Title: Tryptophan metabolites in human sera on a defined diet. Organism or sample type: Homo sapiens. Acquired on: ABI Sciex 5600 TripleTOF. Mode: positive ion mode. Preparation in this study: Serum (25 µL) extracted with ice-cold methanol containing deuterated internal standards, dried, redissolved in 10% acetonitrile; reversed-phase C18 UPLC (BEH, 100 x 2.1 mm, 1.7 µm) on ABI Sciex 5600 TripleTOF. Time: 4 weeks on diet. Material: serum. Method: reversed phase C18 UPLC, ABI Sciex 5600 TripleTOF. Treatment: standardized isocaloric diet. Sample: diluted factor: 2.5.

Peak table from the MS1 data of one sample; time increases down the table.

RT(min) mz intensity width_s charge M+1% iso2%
10.47 129.081 1.8e2 16 - - -
10.47 144.082 1.6e2 21 - - -
10.47 104.018 1.6e2 16 - - -
10.47 103.966 1.6e2 32 - - -
10.47 93.077 1.5e2 25 - - -
10.47 140.001 1.5e2 16 - - -
10.47 167.124 1.4e2 32 - - -
10.47 130.099 1.4e2 16 - - -
10.47 137.076 1.3e2 11 - - -
10.47 99.958 1.3e2 48 - - -
10.47 115.951 1.2e2 41 - - -
10.47 105.079 1.2e2 16 - - -
10.47 135.958 1.1e2 62 - - -
10.47 111.090 1.0e2 64 - - -
10.50 309.205 3.3e2 14 - - -
10.50 299.176 3.0e2 16 - - -
10.50 209.178 2.5e2 16 - - -
10.50 419.311 1.2e2 14 - - -
10.50 128.981 1.2e2 48 - - -
10.50 138.000 1.0e2 37 - - -
10.54 128.082 9.9e1 23 - - -
10.58 234.009 1.6e2 37 - - -
10.62 355.252 1.1e3 9 - - -
10.62 223.156 3.3e2 12 - - -
10.62 305.193 2.7e2 25 - - -
10.62 211.156 2.0e2 12 - - -
10.62 183.157 1.7e2 30 - - -
10.62 249.174 1.4e2 18 - - -
10.62 209.103 1.2e2 28 - - -
10.62 323.222 1.2e2 16 - - -
10.62 101.949 1.1e2 32 - - -
10.62 131.129 9.8e1 12 - - -
10.62 158.134 9.4e1 57 - - -
10.62 165.082 6.8e1 12 - - -
10.73 339.307 9.9e2 18 - - -
10.81 153.107 6.9e2 11 - - -
10.81 229.170 6.7e2 11 - - -
10.81 261.140 4.0e2 18 - - -
10.85 107.095 5.4e2 11 - - -
10.85 135.094 4.4e2 11 - - -
10.85 143.122 4.2e2 16 - - -
10.85 299.182 2.1e2 14 - - -
10.85 371.149 1.6e2 21 - - -
10.89 234.118 2.7e2 46 - - -
10.89 281.208 1.7e2 37 - - -
10.89 105.079 7.8e1 21 - - -
10.93 195.122 4.2e2 14 - - -
10.93 267.190 3.2e2 21 - - -
10.93 302.244 2.5e2 18 - - -
11.00 367.343 5.5e2 14 - - -
11.00 301.237 4.8e2 25 - - -
11.00 279.191 4.7e2 14 - - -
11.00 85.001 1.3e2 108 - - -
11.00 73.950 1.1e2 34 - - -
11.04 342.306 1.1e3 39 - - -
11.04 215.150 1.1e3 14 - - -
11.04 195.934 6.1e2 37 - - -
11.04 140.081 5.0e2 12 - - -
11.04 397.355 4.4e2 11 - - -
11.04 329.236 4.0e2 18 - - -
11.04 353.361 3.9e2 12 - - -
11.04 190.954 3.6e2 37 - - -
11.04 205.109 3.2e2 37 - - -
11.04 237.137 2.4e2 11 - - -
11.04 165.110 2.2e2 7 - - -
11.04 101.972 1.9e2 32 - - -
11.04 125.976 1.9e2 16 - - -
11.04 123.092 1.7e2 14 - - -
11.04 178.141 1.7e2 18 - - -
11.04 122.975 1.4e2 39 - - -
11.04 129.081 1.4e2 30 - - -
11.04 155.019 1.1e2 32 - - -
11.04 195.159 1.0e2 23 - - -
11.04 225.983 9.7e1 48 - - -
11.08 325.218 6.4e2 14 - - -
11.08 153.143 4.9e2 16 - - -
11.08 369.170 3.7e2 14 - - -
11.08 97.962 3.1e2 18 - - -
11.08 210.134 2.9e2 23 - - -
11.08 209.103 2.8e2 14 - - -
11.08 241.281 2.8e2 44 - - -
11.08 279.125 2.2e2 25 - - -
11.08 305.197 1.9e2 30 - - -
11.08 163.129 1.8e2 34 - - -
11.08 116.980 1.1e2 12 - - -
11.08 142.137 8.7e1 21 - - -
11.08 262.888 8.5e1 39 - - -
11.12 250.207 6.8e2 11 - - -
11.12 172.151 6.7e2 16 - - -
11.12 315.222 5.9e2 16 - - -
11.12 441.267 5.3e2 7 - - -
11.12 155.123 4.3e2 23 - - -
11.12 309.205 3.6e2 9 - - -
11.12 300.183 3.5e2 18 - - -
11.12 123.067 3.3e2 28 - - -
11.12 208.968 3.3e2 32 - - -
11.12 159.980 3.3e2 34 - - -
11.12 249.176 3.1e2 11 - - -
11.12 199.116 2.5e2 11 - - -
11.12 217.885 2.5e2 11 - - -
11.12 141.003 2.1e2 28 - - -
11.12 167.936 1.9e2 28 - - -
11.12 289.179 1.8e2 14 - - -
11.12 145.969 1.8e2 37 - - -
11.12 309.168 1.7e2 14 - - -
11.12 119.098 1.6e2 37 - - -
11.12 157.983 1.5e2 57 - - -
11.12 211.128 1.4e2 23 - - -
11.12 110.970 1.3e2 37 - - -
11.12 323.187 1.2e2 23 - - -
11.12 171.017 1.2e2 39 - - -
11.12 126.067 1.1e2 41 - - -
11.16 296.294 3.8e2 14 - - -
11.16 336.293 3.2e2 18 - - -
11.16 275.222 1.9e2 21 - - -
11.16 181.142 9.8e1 16 - - -
11.16 177.074 7.6e1 21 - - -
11.19 262.209 9.8e2 11 - - -
11.19 240.223 7.4e2 9 - - -
11.19 223.197 3.3e2 23 - - -
11.19 192.159 2.9e2 11 - - -
11.19 441.304 2.3e2 11 - - -
11.19 294.281 1.6e2 23 - - -
11.19 291.192 1.5e2 14 - - -
11.19 186.006 1.3e2 39 - - -
11.19 144.011 1.0e2 18 - - -
11.23 357.323 7.9e2 7 - - -
11.23 350.295 1.4e2 23 - - -
11.23 116.983 7.5e1 16 - - -
11.27 401.268 1.1e3 11 1 19 -
11.27 98.969 1.1e3 46 - - -
11.27 117.945 1.0e3 32 - - -
11.27 213.171 8.4e2 9 - - -
11.27 126.973 8.3e2 16 - - -
11.27 97.968 6.2e2 18 - - -
11.27 214.275 6.1e2 7 - - -
11.27 236.964 5.9e2 18 - - -
11.27 237.176 5.7e2 14 - - -
11.27 352.356 5.6e2 16 - - -
11.27 345.267 5.3e2 18 - - -
11.27 305.191 4.9e2 12 - - -
11.27 336.174 4.5e2 11 - - -
11.27 369.234 4.2e2 16 - - -
11.27 277.173 4.2e2 12 - - -
11.27 275.159 4.2e2 7 - - -
11.27 273.199 4.0e2 14 - - -
11.27 325.238 3.8e2 9 - - -
11.27 108.090 3.6e2 34 - - -
11.27 329.234 3.5e2 11 - - -
11.27 130.062 3.5e2 34 - - -
11.27 207.197 3.2e2 7 - - -
11.27 326.271 3.1e2 25 - - -
11.27 235.196 3.1e2 14 - - -
11.27 142.980 3.0e2 18 - - -
11.27 313.181 2.9e2 14 - - -
11.27 271.187 2.8e2 16 - - -
11.27 156.981 2.6e2 34 - - -
11.27 330.244 2.6e2 11 - - -
11.27 371.149 2.6e2 9 - - -
11.27 133.115 2.4e2 18 - - -
11.27 123.109 2.3e2 23 - - -
11.27 143.119 2.2e2 16 - - -
11.27 249.141 2.2e2 37 - - -
11.27 287.221 2.0e2 23 - - -
11.27 209.174 1.9e2 23 - - -
11.27 85.948 1.9e2 37 - - -
11.27 271.151 1.8e2 18 - - -
11.27 307.187 1.7e2 21 - - -
11.27 149.147 1.7e2 16 - - -
11.27 131.980 1.5e2 23 - - -
11.27 175.995 1.5e2 32 - - -
11.27 303.921 1.4e2 44 - - -
11.27 103.965 1.4e2 32 - - -
11.27 101.949 1.3e2 25 - - -
11.27 98.067 1.3e2 14 - - -
11.27 110.070 1.3e2 30 - - -
11.27 140.107 1.2e2 39 - - -
11.27 133.943 1.2e2 48 - - -
11.27 135.057 1.2e2 21 - - -
11.27 132.078 1.1e2 23 - - -
11.27 86.066 1.1e2 14 - - -
11.27 129.984 1.1e2 16 - - -
11.27 115.951 1.0e2 25 - - -
11.31 69.999 4.5e2 18 - - -
11.31 55.012 3.4e2 14 - - -
11.31 55.937 3.1e2 21 - - -
11.31 69.049 3.0e2 21 - - -
11.31 84.003 3.0e2 44 - - -
11.31 70.997 1.9e2 51 - - -
11.31 67.033 1.3e2 51 - - -
11.31 132.016 7.4e1 18 - - -
11.31 79.005 7.0e1 25 - - -
11.31 59.053 6.8e1 21 - - -
11.35 278.207 1.0e3 14 - - -
11.35 335.168 9.3e2 14 - - -
11.35 207.161 9.0e2 14 - - -
11.35 225.175 9.0e2 11 - - -
11.35 229.171 8.5e2 9 - - -
11.35 265.173 8.2e2 12 - - -
11.35 186.078 8.1e2 37 - - -
